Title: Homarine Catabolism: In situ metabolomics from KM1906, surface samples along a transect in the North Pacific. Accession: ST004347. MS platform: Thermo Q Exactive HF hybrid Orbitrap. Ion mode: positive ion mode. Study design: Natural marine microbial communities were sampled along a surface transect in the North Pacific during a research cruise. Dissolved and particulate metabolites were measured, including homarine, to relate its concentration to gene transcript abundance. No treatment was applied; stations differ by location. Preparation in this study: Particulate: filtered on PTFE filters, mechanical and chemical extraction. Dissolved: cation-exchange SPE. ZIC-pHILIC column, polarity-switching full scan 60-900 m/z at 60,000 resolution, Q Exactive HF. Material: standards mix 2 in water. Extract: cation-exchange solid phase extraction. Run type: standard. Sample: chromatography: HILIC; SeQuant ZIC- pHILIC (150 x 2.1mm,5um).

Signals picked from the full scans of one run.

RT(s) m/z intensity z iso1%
788 98.985 3.1e5 - -
788 360.997 1.8e5 - -
789 305.001 4.2e5 - -
789 261.037 2.9e5 - -
789 267.039 2.9e5 1 9
790 329.084 3.0e6 1 13
790 352.160 1.7e6 - -
790 205.071 4.6e5 1 9
790 278.064 2.9e5 - -
790 345.058 1.8e5 1 16
791 103.039 1.9e5 - -
792 307.102 3.2e5 - -
793 324.129 1.2e6 1 15
793 85.029 3.4e5 1 6
793 353.164 2.5e5 1 17
797 88.076 2.1e5 - -
797 123.040 1.8e5 - -
800 128.954 1.4e6 1 1
802 62.982 3.6e5 - -
803 64.016 2.4e5 - -
810 61.040 2.5e5 - -
812 72.081 1.7e5 - -
814 611.026 4.8e5 1 17
814 633.009 2.0e5 1 18
815 589.044 9.0e5 1 17
815 405.009 5.6e5 1 12
816 584.089 1.6e6 1 18
817 422.036 2.0e5 - -
818 102.092 1.9e5 - -
822 508.003 4.3e5 1 12
822 100.076 2.1e5 - -
824 386.047 3.8e5 1 13
824 95.050 1.8e5 1 8
825 152.057 2.0e5 1 7
826 364.065 1.3e6 - -
829 234.923 2.8e5 - -
830 88.076 2.4e5 - -
833 232.926 8.4e5 1 3
833 100.076 2.1e5 1 7
837 372.545 3.2e5 2 25
838 744.083 1.7e6 1 24
838 123.055 2.5e5 - -
840 766.065 2.4e5 1 25
845 123.055 3.2e5 - -
845 187.000 2.4e5 - -
845 230.964 1.8e5 - -
846 208.982 3.0e5 - -
849 128.954 1.1e6 - -
849 123.041 1.8e5 - -
851 62.982 3.1e5 - -
860 184.949 5.2e5 - -
860 100.076 1.9e5 - -
865 691.102 1.5e6 1 24
870 613.159 1.0e6 1 25
870 711.127 1.7e5 - -
876 262.888 3.1e5 - -
876 142.939 5.7e5 - -
876 100.076 1.8e5 - -
879 95.050 1.7e5 - -
880 164.921 4.8e5 - -
885 97.992 2.1e5 - -
892 95.050 1.7e5 - -
897 215.016 4.9e5 1 7
897 236.998 2.3e5 1 8
898 212.944 3.9e5 - -
899 234.926 1.8e5 - -
901 95.050 1.7e5 - -
905 76.076 1.9e5 - -
905 95.050 1.8e5 - -
914 123.041 1.9e5 - -
932 72.081 3.4e5 - -
932 112.062 2.8e5 - -
933 100.076 2.3e5 - -
935 114.092 4.2e5 - -
935 88.076 2.4e5 - -
936 64.016 2.3e5 - -
938 75.056 1.8e5 - -
942 102.092 2.1e5 - -
943 189.160 2.2e7 - -
943 119.069 2.5e5 - -
945 84.081 2.3e5 1 9
945 190.163 2.1e6 1 4
945 130.086 4.7e5 - -
945 95.050 2.4e5 - -
946 97.992 2.3e5 - -
948 523.998 3.2e5 1 15
959 75.056 1.7e5 - -
979 124.087 2.3e5 - -
990 400.888 1.9e5 - -
994 92.037 2.7e5 - -
997 61.040 3.8e5 - -
998 72.081 2.8e5 1 4
998 100.076 2.3e5 - -
998 112.062 2.2e5 - -
999 88.076 2.3e5 - -
999 102.092 2.1e5 - -
1003 92.037 2.7e5 - -
1013 62.061 4.1e5 - -
1021 62.982 4.0e5 - -
1029 62.061 3.5e5 - -
